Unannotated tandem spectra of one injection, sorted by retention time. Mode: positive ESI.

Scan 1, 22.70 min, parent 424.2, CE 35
strong (>30%): 262.1
medium (5-30%): 263.2 324.9

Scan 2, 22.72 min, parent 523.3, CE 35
strong (>30%): 325.0 423.8
medium (5-30%): 262.2 423.0
weak (<5%): 163.1 261.4 270.9 288.9

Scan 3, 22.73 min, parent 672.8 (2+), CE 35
strong (>30%): 411.5 541.9
medium (5-30%): 281.1

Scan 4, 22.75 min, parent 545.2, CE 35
strong (>30%): 284.2
medium (5-30%): 413.4
weak (<5%): 412.4

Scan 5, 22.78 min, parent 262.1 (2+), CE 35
strong (>30%): 126.1 144.1 162.1 244.2
medium (5-30%): 85.2 97.0 98.1 100.0 118.1 124.1 127.1 142.1 145.0 152.1 163.1 166.2 214.1 226.1 245.3
weak (<5%): 81.1 84.2 96.0 99.3 109.0 112.2 114.0 128.1 160.2 172.1 180.1 184.2 190.1 196.2 208.2 215.2 227.1

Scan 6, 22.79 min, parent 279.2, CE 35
strong (>30%): 163.0 180.1 262.1
medium (5-30%): 144.9 234.8 263.1
weak (<5%): 84.9 164.1 181.2

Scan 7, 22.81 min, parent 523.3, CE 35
strong (>30%): 325.0 423.8
medium (5-30%): 261.7 423.2
weak (<5%): 162.9 262.3 271.0 288.8

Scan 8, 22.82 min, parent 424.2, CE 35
strong (>30%): 262.1
medium (5-30%): 263.1
weak (<5%): 324.8

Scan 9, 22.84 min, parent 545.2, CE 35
strong (>30%): 284.2
weak (<5%): 413.7

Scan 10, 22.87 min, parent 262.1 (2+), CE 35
strong (>30%): 126.0 144.0 162.0 244.1
medium (5-30%): 81.0 84.9 97.2 98.1 100.0 109.0 113.8 118.2 124.0 127.0 142.1 145.1 152.1 162.9 166.2 214.0 226.0 245.2
weak (<5%): 99.0 108.2 112.1 119.2 128.1 170.0 180.1 184.1 188.2 190.1 196.1 208.2 215.2 227.2

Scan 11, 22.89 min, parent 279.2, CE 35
strong (>30%): 163.0 180.1 262.1
medium (5-30%): 144.9 162.4 181.1 235.1 263.3
weak (<5%): 85.1 127.1 164.0

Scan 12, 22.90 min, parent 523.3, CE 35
strong (>30%): 325.0 423.9
medium (5-30%): 262.1 423.1
weak (<5%): 162.9 270.9 289.0

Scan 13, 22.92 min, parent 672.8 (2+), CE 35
strong (>30%): 411.5 541.9
medium (5-30%): 281.1
weak (<5%): 297.1

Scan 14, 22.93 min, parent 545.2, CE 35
strong (>30%): 284.1
medium (5-30%): 413.3
weak (<5%): 412.4 414.2

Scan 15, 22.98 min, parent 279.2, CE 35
strong (>30%): 163.0 180.1 262.1
medium (5-30%): 145.0 234.8 263.2
weak (<5%): 85.0 127.0 162.3 181.1 233.2 237.1

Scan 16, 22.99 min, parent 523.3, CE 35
strong (>30%): 324.9 392.9 402.1 423.7
medium (5-30%): 261.1 262.2 271.1 279.2 288.7 318.8 331.4 342.1 360.9 391.8 393.9 403.2 406.5 422.7 425.0 449.9 452.1 459.7 475.1 478.4 483.1 485.8 486.7 489.2 492.9 494.9 496.8 504.2 505.1 506.0 507.2 512.7

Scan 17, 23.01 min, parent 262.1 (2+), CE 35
strong (>30%): 126.1 144.1 162.1 244.1
medium (5-30%): 86.2 97.0 98.1 99.2 100.0 114.0 118.1 124.1 127.0 132.2 142.1 145.0 152.1 163.1 166.1 184.1 214.1 226.1 245.2
weak (<5%): 81.1 85.0 109.2 115.1 130.1 155.8 188.2 190.1 208.2 215.6 227.2 234.8 243.1

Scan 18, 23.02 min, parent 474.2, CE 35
strong (>30%): 327.1
medium (5-30%): 328.1 345.1 456.1
weak (<5%): 346.1 457.2

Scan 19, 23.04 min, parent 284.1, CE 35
strong (>30%): 239.2 257.1
medium (5-30%): 185.2 240.3
weak (<5%): 258.1

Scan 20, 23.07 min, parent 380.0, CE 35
strong (>30%): 311.0 311.9
medium (5-30%): 310.0 312.9
weak (<5%): 132.1 273.1

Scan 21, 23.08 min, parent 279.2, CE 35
strong (>30%): 163.0 180.1 262.2
medium (5-30%): 127.0 145.0 204.9 230.5 233.2 234.8 237.0 238.1 239.0 261.6 263.2
weak (<5%): 85.1 149.0 162.3 164.1 181.1 207.1 244.2 249.1 260.1 266.3

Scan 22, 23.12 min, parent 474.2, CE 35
strong (>30%): 327.2
medium (5-30%): 328.2 345.1 456.1
weak (<5%): 346.1 457.2

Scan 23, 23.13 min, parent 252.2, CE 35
strong (>30%): 207.0
medium (5-30%): 166.1 175.0 208.2 235.1
weak (<5%): 174.2 197.2 210.1 211.1 230.6

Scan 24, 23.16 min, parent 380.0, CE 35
strong (>30%): 311.0 312.0
medium (5-30%): 310.0 313.1

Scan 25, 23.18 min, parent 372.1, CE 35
strong (>30%): 106.0 354.1
medium (5-30%): 107.0 129.1 147.0 214.0 240.3 254.1 258.6 259.2 272.1 273.0 281.3 301.1 318.1 319.0 325.0 326.1 327.0 336.1 337.1 344.8 353.3 355.1
weak (<5%): 122.4 124.1 235.1 237.9 241.1 242.0 299.0 306.3 321.9 329.7 360.2 362.3

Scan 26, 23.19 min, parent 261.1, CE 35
strong (>30%): 98.0 126.1 242.1 244.2
medium (5-30%): 97.0 99.0 100.0 118.2 124.2 127.1 132.1 140.1 142.1 144.1 145.1 162.1 166.2 214.1 226.1 261.1
weak (<5%): 81.0 85.1 108.3 109.1 114.0 122.1 125.4 152.0 184.2 188.3 196.2 204.1 215.0 224.1 240.6 243.2

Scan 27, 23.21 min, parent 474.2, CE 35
strong (>30%): 327.1
medium (5-30%): 328.1 345.2 456.0
weak (<5%): 346.1 457.1

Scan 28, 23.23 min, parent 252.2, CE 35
strong (>30%): 207.1
medium (5-30%): 166.1 175.0 208.2 235.1
weak (<5%): 173.0 174.1 195.2 211.1 233.0 242.1

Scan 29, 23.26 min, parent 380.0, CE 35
strong (>30%): 311.0 312.0
medium (5-30%): 310.1 313.0

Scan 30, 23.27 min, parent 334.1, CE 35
strong (>30%): 172.1 185.2 287.2
medium (5-30%): 144.9 201.1 202.4 203.1 240.7 245.1 249.0 251.0 254.0 257.6 261.5 262.6 286.5 288.1 288.9 292.9 293.8 299.2 304.7 310.7 315.3 316.2 317.3 324.0
weak (<5%): 147.1 217.0 229.0 272.0 278.5 304.1 312.8 313.4 325.3

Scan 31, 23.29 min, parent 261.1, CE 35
strong (>30%): 98.0 242.1 244.3
medium (5-30%): 97.0 99.0 100.1 118.0 122.2 124.1 125.9 140.1 144.1 145.1 162.1 214.1 226.2 243.1 261.1
weak (<5%): 85.1 114.1 127.1 132.1 142.2 163.1 184.0 195.9 217.1 224.4 231.6

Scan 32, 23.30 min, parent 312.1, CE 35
strong (>30%): 132.1 150.0
medium (5-30%): 247.1 284.1 285.0
weak (<5%): 231.9 246.1 248.1 249.1 253.1 267.1 269.0 270.0 271.0 283.0 293.2 294.2

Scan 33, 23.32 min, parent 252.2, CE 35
strong (>30%): 207.0
medium (5-30%): 175.0 208.1
weak (<5%): 173.1 174.1 176.2 195.0 201.3 211.0 231.4 233.1 235.1

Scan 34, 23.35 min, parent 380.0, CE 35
strong (>30%): 311.0 312.0
medium (5-30%): 309.9 313.0

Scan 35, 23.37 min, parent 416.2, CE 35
strong (>30%): 389.2
medium (5-30%): 317.0 344.2 390.3
weak (<5%): 284.2

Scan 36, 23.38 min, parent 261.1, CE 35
strong (>30%): 98.0 242.1 244.2
medium (5-30%): 96.9 99.0 118.0 126.1 127.2 140.1 144.0 145.1 162.1 214.3 225.2 226.2 243.2 261.1
weak (<5%): 81.1 85.1 100.1 109.0 114.1 122.1 124.1 142.1 152.0 204.2 213.4 216.8 224.1 251.2

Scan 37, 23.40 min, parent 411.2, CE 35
strong (>30%): 294.9 394.0
weak (<5%): 232.1 258.9 342.0 344.0 395.1

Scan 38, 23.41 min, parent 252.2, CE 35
strong (>30%): 207.1
medium (5-30%): 175.1 208.2
weak (<5%): 173.0 174.1 195.0 210.9 230.9 233.0

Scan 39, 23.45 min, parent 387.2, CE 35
strong (>30%): 225.2
medium (5-30%): 185.2 226.2 267.1 268.3 297.4 305.1 306.4 369.1
weak (<5%): 119.1 182.0 280.9 288.2 300.3 301.3 314.9 320.3 325.1 327.0 338.0 343.1 345.1 349.6 350.7 363.8 366.7 370.3

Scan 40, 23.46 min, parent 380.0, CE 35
strong (>30%): 311.0 311.9
medium (5-30%): 310.0 312.9

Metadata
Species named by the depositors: Lotus japonicus
Instrument: LTQ-FT (Thermo Fisher Scientific)
This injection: ecotype: B-129; tissue: flower; organism: Lotus japonicus
Project: Metabolic profiling of flavonoids in Lotus japonicus
Repository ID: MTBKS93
